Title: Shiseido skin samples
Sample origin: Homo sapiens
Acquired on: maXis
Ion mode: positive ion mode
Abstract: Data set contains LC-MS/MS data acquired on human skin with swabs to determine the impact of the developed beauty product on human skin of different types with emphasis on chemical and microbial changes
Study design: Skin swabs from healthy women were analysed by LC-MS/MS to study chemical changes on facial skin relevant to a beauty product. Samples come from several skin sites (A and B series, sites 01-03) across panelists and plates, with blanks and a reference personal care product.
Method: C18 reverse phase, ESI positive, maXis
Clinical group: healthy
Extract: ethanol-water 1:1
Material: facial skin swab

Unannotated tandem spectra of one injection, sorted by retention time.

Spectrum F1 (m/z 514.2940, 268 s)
mz;intensity
89.0567;35
103.0748;51
105.0815;37
117.0920;65
130.0971;28
133.0841;100
173.0870;31
189.1071;37
209.1261;35
224.1301;40
233.0672;27
253.1340;32
297.1845;56
307.1155;46
312.0363;32
373.0695;33
398.9183;27
403.2305;37
419.8244;35
460.2419;40
470.9945;53
475.9153;30
480.2673;28
508.5112;32
509.2836;29
509.4891;28
511.7844;40
512.3245;78

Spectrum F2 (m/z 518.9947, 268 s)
mz;intensity
103.1155;39
191.1272;41
221.1350;39
302.8392;40
309.0165;32
317.1284;33
321.9253;36
325.8767;39
333.1977;32
354.0684;40
369.3675;40
377.4644;34
387.8486;48
439.2727;33
439.8297;40
451.5002;100
472.8279;42
473.9171;57
482.9610;32
484.3369;33
498.5014;95
498.9907;38
500.8413;40
501.7816;32
502.9857;33
507.5060;90
516.3577;32
516.5020;54

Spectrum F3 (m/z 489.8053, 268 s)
mz;intensity
87.0445;34
103.0755;36
117.0916;40
118.0925;57
133.0839;41
135.0798;35
147.1042;100
160.1126;51
161.1149;74
177.1124;61
195.1159;64
215.0552;40
237.1591;43
265.0956;62
293.0366;38
339.1316;62
341.1836;48
359.2104;40
363.1894;37
369.3670;34
369.9118;34
391.1988;42
418.8554;37
446.1414;39
458.9127;39
482.1995;41
487.8619;60
489.8121;36

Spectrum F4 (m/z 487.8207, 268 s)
mz;intensity
81.0678;21
89.0582;45
103.0739;100
114.0897;32
117.0937;25
133.0840;48
155.1033;25
161.1142;53
189.1124;22
191.1258;32
203.0996;22
229.0049;22
232.1056;24
240.1548;25
258.1833;27
272.2041;22
295.1055;28
296.9905;24
315.1713;21
331.1772;37
332.0669;26
337.0067;32
367.8618;26
371.8274;24
390.8422;32
447.8531;22
464.2568;21
471.0022;22

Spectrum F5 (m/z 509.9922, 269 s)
mz;intensity
89.0593;41
103.0732;46
117.0886;82
133.0317;26
133.0854;35
137.0961;21
158.0905;18
175.9883;16
177.1101;13
230.1498;20
250.9101;13
259.1500;14
274.8970;13
287.1031;21
292.2432;16
378.8727;14
384.9403;14
395.4841;21
454.9866;20
480.9790;13
493.0048;24
498.4904;100
499.0045;20
502.7629;16
503.1598;14
507.4888;68
507.9992;23
508.2880;17

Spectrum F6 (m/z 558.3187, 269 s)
mz;intensity
103.0754;18
117.0899;11
147.1033;6
165.1075;7
177.1131;5
180.1041;5
182.9931;5
184.1227;6
195.1186;7
223.1545;6
235.0845;5
253.1591;6
258.9922;6
279.0940;7
329.1925;5
375.1940;5
421.2382;5
424.9960;5
449.8276;5
465.8334;8
493.8423;5
502.8016;6
532.6396;5
555.8219;14
555.8672;13
556.3141;6
556.3686;16
558.3243;100

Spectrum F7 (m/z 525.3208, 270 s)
mz;intensity
89.0605;91
103.0729;100
117.0919;46
117.9967;44
129.0918;41
133.0870;89
137.0975;41
177.1107;75
179.0044;37
219.0525;44
222.9402;54
235.9681;55
238.1544;55
247.0799;37
249.1708;58
253.1544;40
279.1767;55
290.1705;37
297.1875;39
379.2011;46
389.1862;42
449.8242;54
451.3173;48
473.7887;37
493.3240;42
522.2921;47
522.3153;39
523.3143;40

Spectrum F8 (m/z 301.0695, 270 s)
mz;intensity
145.1234;6
153.0269;10
153.9833;7
156.0868;6
219.7723;2
220.8284;1
228.1970;7
254.9080;6
255.1764;5
256.2255;9
258.0537;4
259.0267;5
261.9291;9
273.0901;6
282.9726;7
283.1727;11
283.2007;4
290.9000;4
299.2039;6
301.0728;100

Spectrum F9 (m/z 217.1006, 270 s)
mz;intensity
103.0764;100
155.0696;59
174.9745;54
191.0570;27
197.9820;19

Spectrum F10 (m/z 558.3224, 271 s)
mz;intensity
87.0816;7
89.0592;10
107.0690;8
117.0911;11
131.0620;6
133.0853;11
147.0962;10
161.1181;6
172.1069;7
175.1322;7
177.1117;6
180.1033;7
191.1243;8
207.0601;7
209.1219;7
211.0771;6
239.1305;8
277.0205;13
311.2005;7
477.3376;7
495.2956;6
505.2913;7
512.0079;6
555.3149;15
555.7689;7
555.8490;17
556.3328;13
558.3294;100

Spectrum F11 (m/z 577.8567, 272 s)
mz;intensity
89.0587;52
103.0774;100
103.1192;28
117.0907;53
130.9902;36
134.0905;29
147.1030;41
177.1102;64
199.0932;49
265.1587;41
266.9458;33
304.3336;35
308.2253;38
315.1283;31
323.8484;44
358.7852;41
365.3296;35
419.2472;43
435.2270;28
438.7510;32
461.8807;47
468.9982;28
472.7187;29
479.2564;41
521.2776;47
557.3313;33
575.3394;38
577.8606;84

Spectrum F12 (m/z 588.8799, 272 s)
mz;intensity
87.0809;23
89.0547;23
103.0762;100
104.0809;21
147.0996;87
162.1220;19
173.9590;22
177.1271;24
178.1172;34
191.1282;53
273.0645;22
275.8588;21
328.8172;19
330.2088;18
341.2075;27
352.8217;18
371.8399;23
373.1458;26
373.3446;20
384.0757;18
427.2073;23
450.2963;20
464.3179;21
525.7433;23
526.4174;28
530.9953;19
532.1041;29
568.8197;24

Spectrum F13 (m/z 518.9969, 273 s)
mz;intensity
87.0443;19
117.0911;13
126.0517;14
147.1069;16
201.1290;17
209.1128;14
224.1357;15
237.1051;21
274.8521;18
305.8854;15
351.0872;17
374.1721;16
397.8667;19
408.7878;25
424.5064;20
433.9473;15
460.4750;16
478.1100;19
498.4939;42
498.5997;15
500.0175;28
502.9605;14
507.4901;100
509.9951;15
511.5281;17
514.9650;14
516.5042;33
518.9902;20

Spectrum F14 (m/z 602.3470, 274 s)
mz;intensity
87.0475;26
103.0717;24
105.0759;26
117.0925;20
157.0874;20
161.1264;23
188.0735;23
211.1630;20
240.0325;22
259.1531;19
262.1241;20
311.0810;20
343.2112;25
375.9008;26
390.2924;21
404.7939;19
407.8589;20
423.4500;22
482.2577;21
482.8163;24
496.4493;26
497.8604;24
575.1415;21
586.0894;37
599.8581;36
600.3729;21
600.5328;24
602.3510;100

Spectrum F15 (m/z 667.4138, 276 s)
mz;intensity
90.0644;47
117.0854;61
129.0908;36
133.0854;100
177.1128;97
203.1008;50
293.0342;27
360.9448;25
369.3114;37
373.2196;52
376.9023;31
399.3624;44
412.2552;25
459.3631;35
495.1165;31
509.2109;31
514.3095;33
514.6840;39
520.7979;29
528.7850;34
531.8818;26
563.7794;29
579.4318;33
580.1513;25
581.7656;44
635.8297;46
657.9462;55
665.4007;45

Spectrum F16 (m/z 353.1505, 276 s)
mz;intensity
84.0799;13
125.0934;9
139.1113;5
149.0934;7
156.0743;7
171.1492;5
175.1172;11
210.0999;14
244.1398;14
272.8635;10
296.0042;14
306.9039;9
314.8839;9
326.9393;7
330.9242;7
333.8857;8
337.0725;10
339.3938;12
351.2139;19
351.2916;6
353.1554;100

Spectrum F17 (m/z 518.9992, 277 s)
mz;intensity
87.0438;22
102.0643;25
103.0737;82
132.1024;24
133.0848;36
175.1344;19
177.1279;22
193.0277;22
221.1375;19
248.9086;18
258.1394;24
267.1812;20
279.1508;24
297.0816;21
333.1877;17
340.2888;18
401.3716;23
413.9409;42
433.3180;18
449.8169;18
450.8160;22
459.2944;18
486.8182;22
497.2727;17
497.9556;25
498.5084;51
507.4942;100
519.0043;25

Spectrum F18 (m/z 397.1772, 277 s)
mz;intensity
109.1034;54
125.0993;69
137.1290;11
141.0186;76
143.1088;79
155.1053;71
209.1317;65
227.1186;57
237.1118;52
250.9472;40
259.2410;20
277.2191;57
282.0771;100
295.2204;68
310.9053;58
312.0999;65
341.2277;61
350.8589;57
350.9331;75
360.9955;16
361.1862;45
367.3597;17
368.8712;56
377.2661;61
379.3063;57
384.4359;32
387.8481;58
395.2224;94

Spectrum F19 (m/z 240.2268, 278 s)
mz;intensity
89.0605;4
113.0923;5
133.0936;6
194.9054;5
195.1218;11
200.1269;4
223.1166;6
228.1410;5
229.0678;5
240.2294;100

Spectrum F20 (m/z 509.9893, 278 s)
mz;intensity
87.0398;32
103.0839;56
117.0903;75
118.0969;36
131.0721;30
133.0859;50
147.1024;100
147.1434;31
148.1046;33
174.1229;25
177.1133;35
191.1239;52
203.0990;34
245.0789;30
249.1743;27
275.1643;29
350.8839;25
356.2219;28
371.2278;26
377.1684;27
420.9075;28
458.1556;31
472.3182;27
489.9641;31
492.8184;24
498.4872;25
507.4956;73
507.9964;60

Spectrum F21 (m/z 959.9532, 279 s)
mz;intensity
247.1334;87
258.1924;49
291.1583;63
323.1405;52
324.0894;55
343.0736;53
357.2359;100
372.8710;50
404.8198;85
449.1653;58
462.4351;63
533.2675;63
553.2163;84
590.0852;61
613.3422;58
638.9282;58
686.5388;82
707.0509;95
707.2505;53
726.1932;98
738.6187;55
779.1593;83
787.6295;64
846.3862;70
861.8708;79
878.5823;51
879.6414;72
938.3868;68

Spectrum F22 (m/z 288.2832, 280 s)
mz;intensity
106.0878;70
118.0833;95
120.0992;71
175.0267;44
206.0881;30
214.2542;76
220.9272;65
230.2095;66
233.8963;88
242.1702;100
246.9002;76
252.9002;86
269.0327;71
284.1812;65
286.2899;80

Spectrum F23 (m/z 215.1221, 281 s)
mz;intensity
105.0551;100
106.0577;18
123.0633;14
155.9715;13
184.9508;22
187.0386;10
206.0970;16
215.1203;27

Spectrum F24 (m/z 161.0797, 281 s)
mz;intensity
84.9580;68
116.9717;73
143.9996;100
147.9713;86
153.9914;82
156.0209;27

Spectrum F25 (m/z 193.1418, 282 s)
mz;intensity
82.0654;11
83.0715;100
121.0996;9
131.9718;16
135.0450;10
138.1279;14
149.0241;9
149.0520;11
156.9568;5
158.9676;26
174.0410;7
174.9733;9
175.0826;13
176.9803;22
177.8126;5

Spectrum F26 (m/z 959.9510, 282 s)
mz;intensity
161.0890;7
209.0864;10
215.1223;7
219.1076;9
231.1376;8
249.1000;8
307.0957;10
473.1498;7
506.2933;7
564.6048;20
576.6648;11
582.0187;14
604.7150;7
616.7089;12
664.0946;11
704.2258;7
713.7666;9
730.7043;8
747.2993;9
807.0932;14
811.9752;7
827.6866;8
855.6864;7
869.7425;10
881.8920;11
893.2001;11
958.3142;8
959.9650;100

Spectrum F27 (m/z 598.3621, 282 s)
mz;intensity
85.0625;24
89.0589;68
97.0713;26
103.0761;90
117.0894;69
118.1029;24
133.0853;100
147.1049;84
158.0869;28
161.1147;29
163.0959;25
174.1216;24
191.1257;27
209.1329;24
221.1328;42
228.1469;29
231.1332;38
254.1701;30
297.1627;29
302.3560;25
367.0260;25
407.2498;28
446.3142;29
457.4673;29
511.2220;26
521.2642;31
523.7731;30
595.3295;32

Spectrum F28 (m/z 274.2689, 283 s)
mz;intensity
102.0907;17
123.0596;15
195.9458;19
205.9220;18
211.0777;16
218.0730;4
229.9969;8
249.9357;13
250.0014;7
250.9508;10
251.9443;10
257.2466;13
257.9667;21
259.0334;10
274.2717;100

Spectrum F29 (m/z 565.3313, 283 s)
mz;intensity
77.0593;40
103.0742;50
117.0919;55
133.0809;40
177.1116;83
223.1646;48
284.1962;49
309.1960;48
347.2116;52
358.0305;46
358.1731;61
372.3465;51
379.2906;50
390.0974;42
394.3166;41
405.2091;39
425.2757;45
432.2941;41
451.3370;45
462.4716;45
480.1374;49
480.9731;40
484.9659;54
544.4532;39
548.9863;52
562.8524;38
563.0380;40
563.3729;100

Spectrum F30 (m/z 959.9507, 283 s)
mz;intensity
167.0667;14
209.0920;17
250.1818;17
291.1351;22
377.2291;18
430.0827;13
483.8250;23
561.2781;17
564.7284;16
565.9653;17
596.2010;13
602.7313;19
609.6780;17
629.7184;19
734.0383;22
741.4147;20
742.9250;22
744.1373;14
774.4335;14
788.1495;14
800.7009;17
808.1802;14
821.2313;13
890.0752;13
909.7283;14
912.6509;14
957.9873;23
959.9593;100

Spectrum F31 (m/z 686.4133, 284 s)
mz;intensity
87.0783;25
89.0603;31
103.0731;100
117.0881;53
118.0896;27
131.1046;21
133.0839;43
138.1241;23
159.1018;22
161.1204;51
171.0956;22
175.0984;29
177.1091;49
252.1446;22
323.6703;23
331.1628;24
373.2192;25
421.2453;26
441.0052;26
478.2818;21
487.2780;32
493.9979;27
505.3463;28
519.3241;25
582.2512;25
585.7197;20
615.2396;25
684.3759;23

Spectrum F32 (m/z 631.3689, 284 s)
mz;intensity
103.0735;19
133.0834;16
145.0848;10
147.0423;9
178.1097;10
180.1009;16
184.1189;11
191.1256;15
227.1353;10
316.2168;10
322.9727;10
324.2039;9
325.8196;13
332.8037;12
349.1451;11
354.1346;10
364.7939;10
395.2265;10
443.4848;12
475.1933;12
496.7503;10
559.2819;10
586.4458;9
596.2610;9
596.8640;11
628.8951;17
629.4108;14
631.3724;100

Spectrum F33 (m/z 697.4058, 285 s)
mz;intensity
85.0653;53
99.0787;54
117.0895;39
139.0766;35
147.0872;44
147.1030;51
161.1160;50
315.1734;39
334.1370;68
385.2007;35
398.8449;58
415.1940;58
454.3380;50
455.8007;39
482.2518;35
490.1001;56
500.7774;44
507.2733;51
538.8063;38
548.7695;85
559.2807;47
611.0150;39
619.1374;45
634.3011;55
670.3946;48
694.4155;38
694.9465;100
695.4328;40

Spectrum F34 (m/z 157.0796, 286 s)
mz;intensity
121.1037;56
133.9776;100
138.9868;56

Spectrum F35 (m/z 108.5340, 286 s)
mz;intensity
87.0024;8
88.0209;43
89.9631;26
90.5240;77
90.8027;5
90.8342;6
97.5155;58
98.5113;100
99.5143;41

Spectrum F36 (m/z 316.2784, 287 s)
mz;intensity
83.0487;21
116.9038;8
203.9680;4
219.2080;15
234.8627;19
250.2545;16
254.8701;21
280.2630;100
281.2686;16
285.7222;24
289.1769;19
290.8945;24
297.0822;22
297.1791;18
298.2708;22
299.1612;16
301.2103;19
305.9363;32
306.9042;21
314.3269;18

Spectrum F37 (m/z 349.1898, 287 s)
mz;intensity
96.0709;23
101.0634;15
119.0867;23
161.1308;6
212.9190;15
254.8735;27
262.9169;22
269.9108;28
271.9167;19
272.2078;15
278.8576;9
288.2307;19
289.2104;34
290.2138;14
295.9192;14
299.9052;20
305.3781;19
308.9018;5
329.3978;19
329.6581;17
330.3903;27
330.8768;22
333.2230;6
338.8955;18
339.3812;16
347.1818;16
347.2269;14
349.1950;100

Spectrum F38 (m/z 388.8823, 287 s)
mz;intensity
190.1603;34
214.0816;32
229.0874;38
232.1266;34
237.8611;33
273.1305;40
286.1358;33
293.8210;36
299.9092;42
301.8769;35
314.3759;60
314.8481;52
322.9798;42
327.8528;38
329.2060;99
330.3909;45
331.0212;41
333.9173;42
342.3497;43
352.8685;35
357.2377;35
368.8813;41
369.8921;36
370.8831;73
371.8727;38
386.1143;38
387.1418;100
387.2020;36

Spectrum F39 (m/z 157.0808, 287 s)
mz;intensity
101.9479;9
124.9709;4
133.9785;23
157.0821;100

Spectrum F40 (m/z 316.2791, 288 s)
mz;intensity
83.0498;6
98.0591;6
98.1050;6
108.0798;4
119.0764;5
148.1190;4
149.1404;3
197.1871;9
214.2097;4
248.2351;7
250.2514;19
251.2543;5
252.2561;4
262.2531;7
268.1320;6
278.2547;7
279.2682;5
280.2619;100
281.2607;25
282.2121;6
282.2699;3
283.9066;5
290.8972;7
298.1732;3
298.2722;36
299.2827;16
299.8955;6
316.2812;14

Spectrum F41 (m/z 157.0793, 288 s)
mz;intensity
120.9786;26
124.0535;16
139.9657;16
146.0584;25
157.0807;100

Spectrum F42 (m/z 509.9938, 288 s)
mz;intensity
103.0788;56
106.0493;31
165.9393;26
207.0513;28
208.1225;34
218.1330;26
222.1133;27
232.9262;28
254.8699;29
286.8544;38
302.8688;28
312.9743;25
321.8994;26
323.8502;29
346.2286;25
370.9751;39
376.2706;35
408.7536;35
413.9069;24
419.2094;26
451.4991;34
452.3294;29
454.9057;28
464.2480;40
469.2754;26
470.8267;28
482.8918;28
507.4975;100

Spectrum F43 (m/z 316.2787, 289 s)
mz;intensity
197.1896;7
250.2528;15
251.2475;3
262.2556;7
278.2480;8
280.2614;100
281.2658;23
282.2666;3
298.2736;22
299.2786;7
316.2821;26

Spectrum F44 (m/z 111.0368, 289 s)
mz;intensity
74.9324;44
79.0163;52
87.0018;100
88.0199;25

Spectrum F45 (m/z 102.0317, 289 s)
mz;intensity
79.0189;32
84.9585;52
88.0208;29
97.0267;100

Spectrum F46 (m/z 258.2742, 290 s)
mz;intensity
88.0757;6
99.1203;4
119.0839;4
121.0993;7
147.0976;4
177.8718;5
199.0582;5
212.2307;6
235.9683;5
240.1479;4
243.9408;5
252.9438;3
258.2779;100

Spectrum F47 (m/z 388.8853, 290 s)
mz;intensity
203.9964;33
267.1813;26
274.8870;41
279.9852;24
299.2595;23
302.9089;30
307.1517;24
311.8528;28
315.1365;22
316.8515;37
319.1383;29
319.8788;22
322.2791;31
329.9243;46
332.8395;41
332.8646;28
333.8629;36
334.8727;24
338.8841;44
346.9313;25
350.8861;44
359.2531;26
360.9032;38
366.3275;32
370.8792;100
370.9204;28
386.3147;44
387.1920;46

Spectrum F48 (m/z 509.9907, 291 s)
mz;intensity
193.0110;24
206.9955;26
227.9236;26
250.9126;27
269.1389;23
278.9281;29
299.9227;29
303.0969;23
321.9182;45
334.1570;31
351.2041;27
359.8607;25
361.8542;24
370.8884;32
396.7842;34
431.2816;22
448.2938;28
452.6583;24
459.8263;26
461.8393;22
472.7907;24
480.4763;26
490.7917;27
491.3470;30
498.4922;68
500.5033;42
507.2231;32
507.4920;100

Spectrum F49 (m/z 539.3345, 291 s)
mz;intensity
103.0750;100
115.0879;15
116.0058;14
117.0910;48
119.0756;15
131.1046;23
133.0848;53
147.1007;71
161.1135;35
177.1596;18
191.1240;19
230.1296;14
237.1069;17
241.1362;14
253.1988;15
281.1982;15
317.1334;17
326.3557;18
343.2171;15
350.3987;16
354.7529;15
421.8036;17
431.2699;19
446.3674;15
465.7731;14
482.7849;20
537.2826;32
537.3628;18

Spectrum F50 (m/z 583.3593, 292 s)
mz;intensity
89.0598;23
103.0743;100
111.0747;9
115.0720;12
117.0897;51
118.0917;10
121.0631;10
133.0903;15
134.0887;11
147.1007;56
158.0915;14
161.1161;65
162.1172;12
173.1142;18
175.0687;14
177.1144;9
179.1268;24
191.1250;13
199.0911;25
215.1242;14
221.0761;10
276.1646;9
308.2131;12
353.8250;12
383.2662;10
446.8438;12
447.2711;14
581.3108;20

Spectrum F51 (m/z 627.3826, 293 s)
mz;intensity
101.0596;13
103.0749;100
117.0894;60
118.0922;22
133.0840;42
147.1037;27
161.1147;20
191.1234;16
192.1312;21
225.1040;13
233.0363;13
235.1503;12
239.1480;11
239.1685;16
260.1573;13
267.1766;11
283.1848;13
306.3383;12
323.2044;16
370.8106;11
434.1236;17
446.8084;19
475.2819;15
540.8263;11
581.3467;13
594.8678;11
625.3617;24
625.8372;14
